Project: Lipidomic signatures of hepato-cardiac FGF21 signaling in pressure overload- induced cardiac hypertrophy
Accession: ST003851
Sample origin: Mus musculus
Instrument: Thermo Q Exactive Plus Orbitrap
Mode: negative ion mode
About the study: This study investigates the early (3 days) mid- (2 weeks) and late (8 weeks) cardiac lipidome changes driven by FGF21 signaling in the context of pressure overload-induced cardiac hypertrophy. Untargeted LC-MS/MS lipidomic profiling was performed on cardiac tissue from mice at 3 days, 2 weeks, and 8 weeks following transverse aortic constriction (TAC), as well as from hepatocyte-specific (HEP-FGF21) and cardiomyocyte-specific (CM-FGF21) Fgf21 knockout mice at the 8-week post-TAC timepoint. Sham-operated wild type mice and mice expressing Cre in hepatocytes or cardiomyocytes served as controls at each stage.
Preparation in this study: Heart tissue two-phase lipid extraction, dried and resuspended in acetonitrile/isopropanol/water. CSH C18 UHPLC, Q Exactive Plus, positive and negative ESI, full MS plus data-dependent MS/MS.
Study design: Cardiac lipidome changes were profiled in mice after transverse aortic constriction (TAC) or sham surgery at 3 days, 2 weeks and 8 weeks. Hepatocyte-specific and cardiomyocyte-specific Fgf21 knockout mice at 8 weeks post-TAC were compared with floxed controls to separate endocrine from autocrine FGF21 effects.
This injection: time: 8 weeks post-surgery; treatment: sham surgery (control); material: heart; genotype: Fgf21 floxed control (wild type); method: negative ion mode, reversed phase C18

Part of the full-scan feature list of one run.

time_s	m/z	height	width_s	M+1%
434	894.5661	2.0e5	10	85
434	701.5844	7.8e4	25	-
434	904.6081	9.2e4	6	-
434	611.0343	7.4e4	31	-
434	659.0357	7.3e4	9	-
434	353.2010	7.0e4	27	-
434	661.0316	6.8e4	10	-
434	463.0229	6.5e4	22	-
434	152.9956	6.0e4	10	-
434	391.0027	5.9e4	6	-
435	178.8577	3.8e5	8	-
435	176.8582	2.2e5	4	-
435	182.8555	1.9e5	18	-
435	179.8560	1.6e5	24	-
436	209.8490	2.4e5	15	-
436	265.1481	1.8e5	56	-
436	1488.0448	9.8e4	5	-
436	230.9880	7.0e4	7	-
437	954.4037	1.3e5	7	73
437	925.4534	9.9e4	4	81
437	349.0134	8.2e4	5	-
437	371.0152	7.2e4	9	-
437	284.9979	6.2e4	29	-
437	231.9312	6.0e4	10	-
438	850.5879	8.0e4	11	-
438	519.0273	7.2e4	7	-
438	234.9291	6.8e4	8	-
438	247.8238	6.7e4	23	-
439	781.5029	1.7e5	7	47
439	154.9913	7.0e4	16	-
439	481.3327	6.3e4	16	-
439	529.0307	6.3e4	7	-
440	840.4493	3.6e5	8	60
440	924.4719	1.4e5	10	78
441	184.8576	9.5e4	14	-
441	916.4060	8.7e4	9	-
441	533.0428	6.6e4	10	-
442	174.9549	9.7e4	92	-
442	557.0255	7.9e4	9	-
442	915.4058	7.6e4	6	-
442	315.0078	6.9e4	37	-
442	313.2388	6.3e4	8	-
442	888.4498	4.0e5	9	63
442	870.4603	2.4e5	9	67
442	210.8479	2.4e5	16	-
442	158.8918	2.3e5	8	-
442	840.5172	2.0e5	10	42
442	730.6195	2.0e5	27	-
442	214.8507	1.5e5	21	-
442	208.8483	1.4e5	8	-
442	804.5471	9.1e4	10	-
442	827.5649	9.1e4	22	-
442	816.5569	7.2e4	8	-
442	671.0358	6.5e4	7	-
442	589.0320	6.2e4	24	-
443	212.8486	3.3e5	16	-
443	326.1881	2.4e5	62	-
443	180.8549	1.5e5	20	-
443	211.8492	1.5e5	15	-
443	311.1638	1.3e5	28	-
443	923.4630	1.2e5	13	-
443	150.8883	8.6e4	20	-
443	549.0380	7.6e4	21	-
444	177.8588	3.8e5	20	-
444	725.6424	2.5e5	57	-
444	176.8583	2.0e5	11	-
444	206.8500	2.0e5	18	-
444	332.8560	1.4e5	14	-
444	214.8457	1.2e5	14	-
444	340.2038	1.2e5	27	-
444	298.1565	1.0e5	32	-
444	212.8450	7.3e4	20	-
444	639.0291	6.6e4	9	-
444	625.0504	6.2e4	8	-
445	174.8598	4.2e5	16	-
445	920.4606	2.4e5	12	-
445	861.5935	1.1e5	29	-
445	205.8770	1.0e5	8	-
445	181.8561	9.3e4	16	-
445	709.6474	7.9e4	22	-
445	911.4298	7.8e4	8	-
445	595.0226	7.1e4	15	-
445	613.0502	6.1e4	8	-
446	179.8590	2.6e5	18	-
446	201.8790	1.0e5	10	-
446	161.9124	9.1e4	18	-
446	734.5140	9.0e4	8	66
446	762.5663	8.8e4	23	49
446	327.1806	7.7e4	19	-
446	551.0337	7.2e4	18	-
447	240.8250	3.9e5	17	-
447	245.8243	2.6e5	15	-
447	159.9744	2.4e5	29	-
447	182.8605	2.3e5	17	-
447	248.8257	2.1e5	16	-
447	334.8556	1.9e5	17	-
447	258.9008	1.9e5	21	-
447	207.8777	1.5e5	16	-
447	338.8581	1.5e5	10	-
447	198.8636	1.3e5	13	-
447	204.8781	1.3e5	12	-
447	209.8798	8.6e4	18	-
447	214.9930	8.2e4	31	-
447	474.2863	8.1e4	15	-
447	371.0148	7.4e4	6	-
447	368.9998	6.0e4	21	-
447	455.0144	6.0e4	18	-
447	304.8660	6.0e4	24	-
448	336.8563	3.5e5	19	-
448	242.9057	3.4e5	13	-
448	836.5468	3.1e5	12	76
448	242.8233	2.6e5	16	-
448	201.8581	2.4e5	26	-
448	330.8576	2.1e5	9	-
448	333.8566	2.0e5	18	-
448	312.1724	1.9e5	31	-
448	335.8567	1.5e5	19	-
448	839.6195	1.3e5	16	-
448	826.5625	1.3e5	20	-
448	763.6049	1.2e5	20	-
448	840.6221	1.2e5	24	-
448	339.0087	1.0e5	17	-
448	180.9884	7.8e4	23	-
448	264.9907	7.7e4	10	-
448	202.8564	7.6e4	22	-
448	293.1797	7.4e4	27	-
448	433.0120	7.3e4	29	-
448	216.8532	7.2e4	12	-
448	230.9874	7.0e4	22	-
448	515.0151	6.8e4	16	-
448	591.0477	6.7e4	13	-
448	206.8783	6.7e4	19	-
449	243.9058	9.2e4	16	-
449	283.0013	7.4e4	28	-
450	259.0008	8.9e4	54	-
450	289.0115	6.8e4	16	-
451	766.5309	3.3e5	15	-
451	1207.7699	1.0e5	8	62
451	897.4597	9.2e4	8	60
451	221.1290	1.4e5	28	-
451	234.9997	6.2e4	15	-
452	243.9529	6.5e4	10	-
453	752.5248	1.7e5	9	47
453	244.8971	1.0e5	8	-
453	192.9885	7.9e4	30	-
453	307.0022	6.0e4	20	-
453	209.0034	5.9e4	16	-
454	199.8502	2.2e5	12	-
454	164.8879	1.4e5	18	-
454	219.1133	1.1e5	29	-
454	212.9102	8.9e4	12	-
454	162.8872	8.1e4	30	-
454	359.8463	6.0e4	6	-
454	218.1293	6.0e4	28	-
455	243.8992	2.4e5	9	-
455	228.9053	7.1e4	10	-
455	166.0862	6.2e4	26	-
456	193.9258	1.1e5	92	-
456	323.0138	8.8e4	18	-
456	245.8947	8.0e4	8	-
456	875.5664	7.0e4	9	-
456	794.5723	6.7e4	8	-
456	183.9162	6.5e4	8	-
456	417.0173	6.0e4	11	-
457	291.0074	9.8e4	22	-
457	262.9951	8.0e4	13	-
457	305.0231	6.6e4	30	-
457	864.4505	6.5e4	16	-
457	156.0654	6.1e4	28	-
457	469.0298	7.2e4	23	-
457	162.9976	6.9e4	21	-
457	529.0307	6.2e4	22	-
457	300.9920	6.1e4	14	-
457	399.0105	6.1e4	24	-
458	342.8556	1.1e5	13	-
458	222.9994	6.3e4	29	-
458	265.0107	6.3e4	24	-
458	427.0216	6.0e4	8	-
459	778.5613	3.8e5	7	-
459	762.6012	1.8e5	28	-
459	913.4544	9.0e4	11	59
459	501.0363	6.2e4	14	-
459	220.9838	6.0e4	26	-
459	800.5466	1.9e5	14	50
459	241.0103	1.0e5	19	-
459	337.0298	7.1e4	22	-
459	742.6329	6.9e4	19	-
460	776.5511	1.7e5	10	-
460	851.6020	8.2e4	6	-
460	154.9913	6.5e4	7	-
460	365.0248	6.4e4	29	-
461	230.9882	7.7e4	7	-
461	356.9995	7.3e4	10	-
461	333.0186	7.2e4	28	-
461	235.9305	6.4e4	19	-
461	615.0468	6.3e4	22	-
461	1028.5238	2.0e5	17	-
461	397.0311	7.5e4	24	-
461	914.5865	6.7e4	4	-
463	799.5496	4.0e5	10	-
